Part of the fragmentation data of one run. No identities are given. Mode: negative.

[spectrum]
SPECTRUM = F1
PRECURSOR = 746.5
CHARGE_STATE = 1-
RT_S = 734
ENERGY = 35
m/z (Th),RelativeIntensity
152.4,24
254.7,24
306.3,27
308.4,32
339.3,53
350.4,23
358.5,31
360.5,27
370.3,63
374.7,60
376.3,40
378.6,48
390.3,56
394.4,37
410.3,45
412.4,31
430.5,32
434.4,35
435.7,100
438.4,35
450.5,26
452.1,32
456.3,34
458.4,27
474.4,26
482.5,87
496.6,31
502.4,32
503.8,34
518.5,26
520.5,32
532.6,29
586.5,23
606.6,23
666.8,23
746.4,68

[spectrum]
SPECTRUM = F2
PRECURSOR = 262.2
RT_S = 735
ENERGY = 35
m/z (Th),RelativeIntensity
100.0,3
137.1,4
154.4,36
155.3,100
159.4,4
170.2,7
173.4,3
179.3,36
181.3,18
191.3,23
197.5,46
201.4,18
213.5,47
214.4,4
215.5,41
216.1,17
221.3,32
223.1,4
234.0,3
241.3,27
242.3,8
243.2,7
243.6,9
262.5,15

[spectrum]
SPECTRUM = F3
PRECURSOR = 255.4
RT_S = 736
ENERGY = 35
m/z (Th),RelativeIntensity
124.4,4
128.3,7
142.1,9
145.9,2
152.4,9
166.2,4
170.3,19
171.2,9
174.4,4
178.2,1
186.4,11
190.5,7
194.3,16
198.7,6
201.1,9
206.5,4
208.5,5
210.2,1
210.6,4
211.2,5
214.4,20
219.2,100
233.9,1
234.5,12
255.5,13

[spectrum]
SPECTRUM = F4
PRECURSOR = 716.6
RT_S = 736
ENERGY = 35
m/z (Th),RelativeIntensity
254.7,74
280.6,100
283.4,3
342.3,3
362.3,3
386.7,10
387.7,2
400.3,4
406.4,3
432.4,2
451.7,25
461.7,1
477.7,5
525.4,1
696.5,4

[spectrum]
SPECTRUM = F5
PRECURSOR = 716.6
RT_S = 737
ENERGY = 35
m/z (Th),RelativeIntensity
252.7,12
254.6,100
255.7,8
280.7,86
281.4,16
433.6,3
438.4,2
451.8,17
464.8,5
477.7,15
479.9,5
552.1,5
572.5,1
700.4,2

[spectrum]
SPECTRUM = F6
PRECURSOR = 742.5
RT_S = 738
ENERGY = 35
m/z (Th),RelativeIntensity
280.6,100
308.6,3
459.7,1
477.8,9
742.2,10

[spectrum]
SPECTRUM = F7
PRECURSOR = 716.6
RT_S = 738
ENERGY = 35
m/z (Th),RelativeIntensity
252.4,4
254.5,100
280.5,53
281.4,10
446.6,2
451.7,13
477.5,4
477.8,6
479.9,10
544.5,6
580.5,3
716.3,27

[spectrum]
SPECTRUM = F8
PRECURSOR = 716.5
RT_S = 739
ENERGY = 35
m/z (Th),RelativeIntensity
254.6,47
255.2,6
280.6,100
309.0,2
410.4,1
433.6,2
451.6,12
460.4,4
477.7,7
479.7,4
716.1,26

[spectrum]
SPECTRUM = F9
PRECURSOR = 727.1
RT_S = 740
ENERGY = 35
m/z (Th),RelativeIntensity
306.3,30
307.1,32
310.1,22
316.4,38
334.4,34
355.5,22
396.2,36
399.2,28
404.4,39
406.5,27
410.4,47
418.4,22
432.0,99
450.5,62
458.4,30
462.4,47
478.5,35
482.4,35
512.6,24
514.5,24
518.5,30
522.5,55
542.6,69
562.6,38
582.5,26
586.7,55
598.4,38
600.6,24
603.1,22
606.6,51
626.7,27
646.6,68
666.6,45
707.1,35
708.6,27
726.8,100

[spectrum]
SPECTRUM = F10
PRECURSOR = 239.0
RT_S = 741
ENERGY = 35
m/z (Th),RelativeIntensity
130.2,4
132.3,8
136.5,3
142.5,8
153.4,2
154.3,53
166.5,2
170.5,4
172.4,3
190.4,6
194.4,25
196.3,24
198.3,10
210.3,4
218.3,25
220.4,4
222.3,100
223.3,7

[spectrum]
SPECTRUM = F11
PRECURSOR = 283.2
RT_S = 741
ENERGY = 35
m/z (Th),RelativeIntensity
158.6,21
160.5,23
177.9,6
178.5,13
182.5,11
186.2,2
194.2,39
198.0,6
198.4,39
202.4,19
214.3,38
216.4,49
222.1,81
222.7,30
226.3,14
232.3,4
234.3,11
236.4,22
238.3,28
240.4,12
242.2,79
254.3,6
262.3,100

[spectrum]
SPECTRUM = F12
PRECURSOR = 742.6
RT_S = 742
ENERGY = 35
m/z (Th),RelativeIntensity
280.6,100
281.5,5
459.5,3
462.0,2
477.3,2
477.8,16

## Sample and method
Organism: Mus musculus
MS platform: ABI Sciex 5500 QTrap
Genotype: wild type
Time: embryonic day 18.5
Material: embryonic eye lens
Method: EMS with IDA, negative mode, C18
Sample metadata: chromatography: Reversed phase; Thermo Accucore C18 (100 x 4.6mm, 2um); sample source: Eye lens tissue
Data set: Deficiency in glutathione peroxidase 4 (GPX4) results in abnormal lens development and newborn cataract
